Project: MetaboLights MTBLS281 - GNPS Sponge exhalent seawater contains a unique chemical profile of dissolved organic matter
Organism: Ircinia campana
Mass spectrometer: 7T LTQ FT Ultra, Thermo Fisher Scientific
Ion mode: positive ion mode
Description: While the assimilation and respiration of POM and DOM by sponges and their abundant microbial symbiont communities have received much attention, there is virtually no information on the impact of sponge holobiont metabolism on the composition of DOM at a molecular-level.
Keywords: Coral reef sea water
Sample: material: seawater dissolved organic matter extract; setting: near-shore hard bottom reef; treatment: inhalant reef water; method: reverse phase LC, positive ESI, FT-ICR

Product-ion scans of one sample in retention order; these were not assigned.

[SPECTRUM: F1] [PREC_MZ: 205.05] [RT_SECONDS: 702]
m/z: 127.043, RelativeIntensity: 0.08
m/z: 144.906, RelativeIntensity: 0.08
m/z: 157.013, RelativeIntensity: 0.08
m/z: 160.953, RelativeIntensity: 0.22
m/z: 163.081, RelativeIntensity: 0.11
m/z: 169.034, RelativeIntensity: 0.05
m/z: 177.143, RelativeIntensity: 0.15
m/z: 187.017, RelativeIntensity: 0.49
m/z: 188.089, RelativeIntensity: 0.07
m/z: 205.050, RelativeIntensity: 1.00

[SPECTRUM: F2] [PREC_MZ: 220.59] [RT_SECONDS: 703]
m/z: 161.080, RelativeIntensity: 0.08
m/z: 174.048, RelativeIntensity: 0.11
m/z: 175.141, RelativeIntensity: 0.23
m/z: 177.044, RelativeIntensity: 0.13
m/z: 178.045, RelativeIntensity: 0.13
m/z: 178.993, RelativeIntensity: 0.12
m/z: 192.055, RelativeIntensity: 0.13
m/z: 202.022, RelativeIntensity: 0.69
m/z: 203.047, RelativeIntensity: 1.00
m/z: 204.080, RelativeIntensity: 0.09

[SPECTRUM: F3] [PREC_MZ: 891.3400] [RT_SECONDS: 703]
m/z: 746.496, RelativeIntensity: 0.17
m/z: 757.818, RelativeIntensity: 0.14
m/z: 811.411, RelativeIntensity: 0.18
m/z: 848.314, RelativeIntensity: 0.19
m/z: 854.268, RelativeIntensity: 0.17
m/z: 855.271, RelativeIntensity: 0.25
m/z: 872.330, RelativeIntensity: 0.28
m/z: 873.154, RelativeIntensity: 1.00
m/z: 873.891, RelativeIntensity: 0.14
m/z: 874.954, RelativeIntensity: 0.16

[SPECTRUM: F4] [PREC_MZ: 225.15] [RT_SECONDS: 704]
m/z: 108.974, RelativeIntensity: 0.08
m/z: 122.886, RelativeIntensity: 0.09
m/z: 164.970, RelativeIntensity: 0.17
m/z: 167.010, RelativeIntensity: 0.47
m/z: 179.030, RelativeIntensity: 0.12
m/z: 182.009, RelativeIntensity: 0.08
m/z: 183.065, RelativeIntensity: 0.12
m/z: 189.016, RelativeIntensity: 0.09
m/z: 207.059, RelativeIntensity: 1.00
m/z: 208.036, RelativeIntensity: 0.06

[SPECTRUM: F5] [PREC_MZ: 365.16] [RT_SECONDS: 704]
m/z: 301.191, RelativeIntensity: 0.06
m/z: 305.128, RelativeIntensity: 0.05
m/z: 319.017, RelativeIntensity: 0.17
m/z: 320.082, RelativeIntensity: 0.11
m/z: 321.204, RelativeIntensity: 0.08
m/z: 329.039, RelativeIntensity: 0.18
m/z: 333.303, RelativeIntensity: 0.05
m/z: 346.158, RelativeIntensity: 0.28
m/z: 347.080, RelativeIntensity: 1.00
m/z: 348.100, RelativeIntensity: 0.18

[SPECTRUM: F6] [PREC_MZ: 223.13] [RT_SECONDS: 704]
m/z: 163.055, RelativeIntensity: 0.12
m/z: 164.988, RelativeIntensity: 0.07
m/z: 167.081, RelativeIntensity: 0.05
m/z: 177.087, RelativeIntensity: 0.19
m/z: 178.100, RelativeIntensity: 0.08
m/z: 181.018, RelativeIntensity: 0.12
m/z: 195.003, RelativeIntensity: 0.11
m/z: 204.073, RelativeIntensity: 0.06
m/z: 205.030, RelativeIntensity: 1.00
m/z: 206.061, RelativeIntensity: 0.08

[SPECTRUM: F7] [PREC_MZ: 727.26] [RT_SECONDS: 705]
m/z: 665.365, RelativeIntensity: 0.12
m/z: 673.123, RelativeIntensity: 0.12
m/z: 683.323, RelativeIntensity: 0.15
m/z: 691.321, RelativeIntensity: 0.10
m/z: 691.955, RelativeIntensity: 0.09
m/z: 695.326, RelativeIntensity: 0.10
m/z: 708.408, RelativeIntensity: 0.15
m/z: 709.143, RelativeIntensity: 1.00
m/z: 710.029, RelativeIntensity: 0.08
m/z: 712.866, RelativeIntensity: 0.10

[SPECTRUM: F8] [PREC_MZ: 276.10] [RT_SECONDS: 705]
m/z: 229.940, RelativeIntensity: 0.14
m/z: 231.074, RelativeIntensity: 0.05
m/z: 232.036, RelativeIntensity: 0.10
m/z: 234.161, RelativeIntensity: 0.05
m/z: 248.095, RelativeIntensity: 0.13
m/z: 258.062, RelativeIntensity: 1.00
m/z: 258.986, RelativeIntensity: 0.16

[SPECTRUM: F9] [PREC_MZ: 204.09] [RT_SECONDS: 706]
m/z: 126.023, RelativeIntensity: 0.47
m/z: 137.941, RelativeIntensity: 0.09
m/z: 143.963, RelativeIntensity: 0.05
m/z: 158.126, RelativeIntensity: 0.05
m/z: 160.033, RelativeIntensity: 0.04
m/z: 162.091, RelativeIntensity: 0.08
m/z: 168.074, RelativeIntensity: 0.32
m/z: 176.093, RelativeIntensity: 0.12
m/z: 185.994, RelativeIntensity: 1.00
m/z: 187.082, RelativeIntensity: 0.05

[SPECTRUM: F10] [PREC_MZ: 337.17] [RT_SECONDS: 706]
m/z: 273.087, RelativeIntensity: 0.05
m/z: 275.138, RelativeIntensity: 0.06
m/z: 291.075, RelativeIntensity: 0.11
m/z: 292.089, RelativeIntensity: 0.06
m/z: 301.112, RelativeIntensity: 0.21
m/z: 309.048, RelativeIntensity: 0.06
m/z: 318.248, RelativeIntensity: 0.06
m/z: 319.012, RelativeIntensity: 1.00
m/z: 320.189, RelativeIntensity: 0.06

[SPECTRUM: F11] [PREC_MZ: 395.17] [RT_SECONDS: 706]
m/z: 305.176, RelativeIntensity: 0.05
m/z: 321.189, RelativeIntensity: 0.07
m/z: 331.244, RelativeIntensity: 0.07
m/z: 349.094, RelativeIntensity: 0.19
m/z: 351.299, RelativeIntensity: 0.16
m/z: 358.970, RelativeIntensity: 0.15
m/z: 363.232, RelativeIntensity: 0.06
m/z: 376.234, RelativeIntensity: 0.10
m/z: 377.127, RelativeIntensity: 1.00
m/z: 378.065, RelativeIntensity: 0.11

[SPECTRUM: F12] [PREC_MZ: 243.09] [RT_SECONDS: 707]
m/z: 171.967, RelativeIntensity: 1.00
m/z: 197.186, RelativeIntensity: 0.08
m/z: 197.968, RelativeIntensity: 0.78
m/z: 199.962, RelativeIntensity: 0.59
m/z: 201.184, RelativeIntensity: 0.08
m/z: 211.141, RelativeIntensity: 0.08
m/z: 215.097, RelativeIntensity: 0.12
m/z: 216.090, RelativeIntensity: 0.11
m/z: 225.037, RelativeIntensity: 0.51
m/z: 226.100, RelativeIntensity: 0.37

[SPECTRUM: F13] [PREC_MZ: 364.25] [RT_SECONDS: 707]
m/z: 140.033, RelativeIntensity: 0.26
m/z: 179.045, RelativeIntensity: 0.11
m/z: 207.094, RelativeIntensity: 0.09
m/z: 318.130, RelativeIntensity: 0.11
m/z: 319.010, RelativeIntensity: 0.13
m/z: 320.257, RelativeIntensity: 0.15
m/z: 328.246, RelativeIntensity: 0.11
m/z: 329.021, RelativeIntensity: 0.06
m/z: 346.043, RelativeIntensity: 1.00
m/z: 347.079, RelativeIntensity: 0.28

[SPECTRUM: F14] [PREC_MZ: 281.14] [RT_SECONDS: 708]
m/z: 217.100, RelativeIntensity: 0.07
m/z: 221.136, RelativeIntensity: 0.11
m/z: 235.155, RelativeIntensity: 0.14
m/z: 236.072, RelativeIntensity: 0.05
m/z: 237.227, RelativeIntensity: 0.05
m/z: 245.086, RelativeIntensity: 0.14
m/z: 249.107, RelativeIntensity: 0.06
m/z: 253.008, RelativeIntensity: 0.07
m/z: 262.964, RelativeIntensity: 1.00
m/z: 264.090, RelativeIntensity: 0.12

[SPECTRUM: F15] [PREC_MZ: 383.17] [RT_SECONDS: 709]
m/z: 319.301, RelativeIntensity: 0.06
m/z: 321.244, RelativeIntensity: 0.06
m/z: 323.006, RelativeIntensity: 0.06
m/z: 337.060, RelativeIntensity: 0.13
m/z: 338.226, RelativeIntensity: 0.14
m/z: 339.179, RelativeIntensity: 0.08
m/z: 347.211, RelativeIntensity: 0.11
m/z: 351.158, RelativeIntensity: 0.06
m/z: 365.027, RelativeIntensity: 1.00
m/z: 366.080, RelativeIntensity: 0.10

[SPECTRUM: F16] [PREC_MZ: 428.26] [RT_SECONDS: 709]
m/z: 365.059, RelativeIntensity: 0.09
m/z: 366.105, RelativeIntensity: 0.06
m/z: 382.062, RelativeIntensity: 0.10
m/z: 383.113, RelativeIntensity: 0.11
m/z: 384.131, RelativeIntensity: 0.20
m/z: 392.235, RelativeIntensity: 0.08
m/z: 393.100, RelativeIntensity: 0.24
m/z: 401.157, RelativeIntensity: 0.05
m/z: 410.127, RelativeIntensity: 1.00
m/z: 411.073, RelativeIntensity: 0.51

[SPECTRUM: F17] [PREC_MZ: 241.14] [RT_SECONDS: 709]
m/z: 176.951, RelativeIntensity: 0.05
m/z: 181.059, RelativeIntensity: 0.13
m/z: 194.937, RelativeIntensity: 0.17
m/z: 195.920, RelativeIntensity: 0.07
m/z: 196.999, RelativeIntensity: 0.05
m/z: 199.052, RelativeIntensity: 0.08
m/z: 205.142, RelativeIntensity: 0.11
m/z: 213.153, RelativeIntensity: 0.08
m/z: 223.087, RelativeIntensity: 1.00
m/z: 224.056, RelativeIntensity: 0.04

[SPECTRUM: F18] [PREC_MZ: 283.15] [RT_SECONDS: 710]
m/z: 210.981, RelativeIntensity: 0.07
m/z: 222.998, RelativeIntensity: 0.14
m/z: 237.058, RelativeIntensity: 0.18
m/z: 238.183, RelativeIntensity: 0.08
m/z: 241.174, RelativeIntensity: 0.06
m/z: 247.090, RelativeIntensity: 0.13
m/z: 254.763, RelativeIntensity: 0.06
m/z: 255.313, RelativeIntensity: 0.08
m/z: 265.091, RelativeIntensity: 1.00
m/z: 266.026, RelativeIntensity: 0.11

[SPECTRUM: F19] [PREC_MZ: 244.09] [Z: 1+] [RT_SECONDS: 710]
m/z: 171.947, RelativeIntensity: 0.40
m/z: 173.027, RelativeIntensity: 1.00
m/z: 198.025, RelativeIntensity: 0.26
m/z: 199.081, RelativeIntensity: 0.99
m/z: 199.986, RelativeIntensity: 0.17
m/z: 201.005, RelativeIntensity: 0.82
m/z: 216.030, RelativeIntensity: 0.14
m/z: 217.112, RelativeIntensity: 0.07
m/z: 226.051, RelativeIntensity: 0.49
m/z: 226.959, RelativeIntensity: 0.53

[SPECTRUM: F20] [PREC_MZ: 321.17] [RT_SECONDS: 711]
m/z: 257.127, RelativeIntensity: 0.05
m/z: 259.173, RelativeIntensity: 0.06
m/z: 261.151, RelativeIntensity: 0.08
m/z: 275.154, RelativeIntensity: 0.14
m/z: 276.152, RelativeIntensity: 0.04
m/z: 277.107, RelativeIntensity: 0.08
m/z: 285.183, RelativeIntensity: 0.07
m/z: 293.189, RelativeIntensity: 0.08
m/z: 303.093, RelativeIntensity: 1.00
m/z: 304.210, RelativeIntensity: 0.12

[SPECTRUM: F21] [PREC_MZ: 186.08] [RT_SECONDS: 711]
m/z: 126.002, RelativeIntensity: 0.17
m/z: 138.148, RelativeIntensity: 0.07
m/z: 139.989, RelativeIntensity: 0.10
m/z: 141.999, RelativeIntensity: 0.15
m/z: 143.951, RelativeIntensity: 0.25
m/z: 154.036, RelativeIntensity: 0.05
m/z: 158.076, RelativeIntensity: 0.08
m/z: 168.010, RelativeIntensity: 1.00

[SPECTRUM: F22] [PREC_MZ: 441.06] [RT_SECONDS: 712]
m/z: 377.028, RelativeIntensity: 0.07
m/z: 395.070, RelativeIntensity: 0.15
m/z: 396.208, RelativeIntensity: 0.17
m/z: 397.207, RelativeIntensity: 0.12
m/z: 404.207, RelativeIntensity: 0.09
m/z: 405.124, RelativeIntensity: 0.20
m/z: 408.184, RelativeIntensity: 0.09
m/z: 422.117, RelativeIntensity: 0.55
m/z: 423.077, RelativeIntensity: 1.00
m/z: 424.125, RelativeIntensity: 0.15

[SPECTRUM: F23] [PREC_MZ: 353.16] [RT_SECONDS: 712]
m/z: 225.134, RelativeIntensity: 0.09
m/z: 289.289, RelativeIntensity: 0.08
m/z: 307.045, RelativeIntensity: 0.10
m/z: 309.134, RelativeIntensity: 0.07
m/z: 310.188, RelativeIntensity: 0.08
m/z: 317.058, RelativeIntensity: 0.15
m/z: 321.123, RelativeIntensity: 0.06
m/z: 334.122, RelativeIntensity: 0.19
m/z: 335.068, RelativeIntensity: 1.00
m/z: 336.064, RelativeIntensity: 0.14

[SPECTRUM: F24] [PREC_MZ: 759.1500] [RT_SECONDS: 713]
m/z: 679.339, RelativeIntensity: 0.13
m/z: 696.413, RelativeIntensity: 0.19
m/z: 697.443, RelativeIntensity: 0.09
m/z: 715.381, RelativeIntensity: 0.14
m/z: 723.216, RelativeIntensity: 0.19
m/z: 724.156, RelativeIntensity: 0.09
m/z: 726.618, RelativeIntensity: 0.09
m/z: 732.049, RelativeIntensity: 0.08
m/z: 740.296, RelativeIntensity: 0.68
m/z: 741.201, RelativeIntensity: 1.00

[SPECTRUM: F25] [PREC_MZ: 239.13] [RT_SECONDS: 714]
m/z: 161.037, RelativeIntensity: 0.06
m/z: 179.160, RelativeIntensity: 0.11
m/z: 193.111, RelativeIntensity: 0.17
m/z: 194.167, RelativeIntensity: 0.08
m/z: 195.048, RelativeIntensity: 0.09
m/z: 197.045, RelativeIntensity: 0.07
m/z: 203.184, RelativeIntensity: 0.11
m/z: 206.983, RelativeIntensity: 0.07
m/z: 211.085, RelativeIntensity: 0.12
m/z: 220.999, RelativeIntensity: 1.00

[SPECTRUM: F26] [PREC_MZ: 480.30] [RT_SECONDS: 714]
m/z: 426.245, RelativeIntensity: 0.08
m/z: 434.174, RelativeIntensity: 0.10
m/z: 435.310, RelativeIntensity: 0.14
m/z: 436.299, RelativeIntensity: 0.66
m/z: 437.235, RelativeIntensity: 0.17
m/z: 444.176, RelativeIntensity: 0.23
m/z: 445.045, RelativeIntensity: 0.17
m/z: 461.316, RelativeIntensity: 0.31
m/z: 462.162, RelativeIntensity: 1.00
m/z: 463.122, RelativeIntensity: 0.60

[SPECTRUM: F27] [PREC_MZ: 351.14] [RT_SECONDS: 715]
m/z: 287.127, RelativeIntensity: 0.06
m/z: 304.279, RelativeIntensity: 0.07
m/z: 305.189, RelativeIntensity: 0.14
m/z: 306.134, RelativeIntensity: 0.06
m/z: 307.175, RelativeIntensity: 0.05
m/z: 315.075, RelativeIntensity: 0.15
m/z: 323.192, RelativeIntensity: 0.05
m/z: 332.237, RelativeIntensity: 0.11
m/z: 333.089, RelativeIntensity: 1.00
m/z: 334.041, RelativeIntensity: 0.09

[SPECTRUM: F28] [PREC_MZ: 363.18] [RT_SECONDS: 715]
m/z: 140.158, RelativeIntensity: 0.07
m/z: 299.189, RelativeIntensity: 0.09
m/z: 303.182, RelativeIntensity: 0.07
m/z: 317.060, RelativeIntensity: 0.13
m/z: 318.131, RelativeIntensity: 0.07
m/z: 319.183, RelativeIntensity: 0.10
m/z: 327.064, RelativeIntensity: 0.14
m/z: 344.206, RelativeIntensity: 0.18
m/z: 345.129, RelativeIntensity: 1.00
m/z: 346.106, RelativeIntensity: 0.13

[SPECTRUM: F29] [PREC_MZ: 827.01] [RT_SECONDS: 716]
m/z: 620.234, RelativeIntensity: 0.10
m/z: 681.377, RelativeIntensity: 0.10
m/z: 747.261, RelativeIntensity: 0.10
m/z: 767.337, RelativeIntensity: 0.10
m/z: 781.865, RelativeIntensity: 0.09
m/z: 782.462, RelativeIntensity: 0.10
m/z: 783.340, RelativeIntensity: 0.30
m/z: 808.218, RelativeIntensity: 1.00
m/z: 809.123, RelativeIntensity: 0.60
m/z: 817.403, RelativeIntensity: 0.10

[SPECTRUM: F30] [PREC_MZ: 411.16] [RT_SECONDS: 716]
m/z: 349.253, RelativeIntensity: 0.10
m/z: 351.154, RelativeIntensity: 0.08
m/z: 365.062, RelativeIntensity: 0.14
m/z: 366.132, RelativeIntensity: 0.10
m/z: 367.244, RelativeIntensity: 0.09
m/z: 375.072, RelativeIntensity: 0.16
m/z: 375.919, RelativeIntensity: 0.07
m/z: 392.263, RelativeIntensity: 0.10
m/z: 393.048, RelativeIntensity: 1.00
m/z: 394.267, RelativeIntensity: 0.12
